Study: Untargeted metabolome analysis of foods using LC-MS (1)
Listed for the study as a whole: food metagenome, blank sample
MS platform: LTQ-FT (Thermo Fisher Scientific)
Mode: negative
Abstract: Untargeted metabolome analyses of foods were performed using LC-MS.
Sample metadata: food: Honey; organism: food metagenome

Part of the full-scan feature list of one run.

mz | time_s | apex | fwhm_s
399.110 | 1290 | 1.6e4 | 58
411.110 | 1290 | 1.1e4 | 97
227.064 | 1290 | 7.3e3 | 39
613.765 | 1294 | 9.1e3 | 18
552.391 | 1294 | 6.5e3 | 15
536.106 | 1296 | 6.0e3 | 18
394.593 | 1301 | 1.0e4 | 40
613.798 | 1303 | 2.5e4 | 29
394.589 | 1303 | 1.3e4 | 45
424.941 | 1303 | 1.3e4 | 27
161.044 | 1303 | 1.2e4 | 43
460.352 | 1303 | 1.1e4 | 25
369.094 | 1305 | 6.8e3 | 22
255.071 | 1307 | 1.8e4 | 79
297.080 | 1307 | 1.1e4 | 118
502.199 | 1307 | 9.1e3 | 31
1104.806 | 1307 | 8.8e3 | 40
551.165 | 1307 | 7.0e3 | 56
1380.981 | 1310 | 1.2e4 | 36
223.044 | 1310 | 9.7e3 | 34
613.805 | 1314 | 2.6e4 | 25
690.536 | 1314 | 2.6e4 | 29
789.175 | 1314 | 2.0e4 | 9
552.429 | 1314 | 1.8e4 | 9
424.951 | 1314 | 1.6e4 | 25
394.599 | 1314 | 1.5e4 | 29
371.105 | 1314 | 9.1e3 | 107
369.094 | 1314 | 6.5e3 | 18
357.101 | 1317 | 6.9e3 | 38
417.121 | 1319 | 6.6e3 | 72
563.176 | 1319 | 6.3e3 | 32
789.160 | 1321 | 1.8e4 | 32
431.136 | 1323 | 6.6e3 | 38
309.080 | 1323 | 6.3e3 | 36
690.525 | 1325 | 2.4e4 | 45
552.424 | 1325 | 1.6e4 | 18
424.946 | 1325 | 1.2e4 | 18
920.675 | 1325 | 1.1e4 | 61
502.207 | 1325 | 7.7e3 | 45
552.435 | 1328 | 1.4e4 | 16
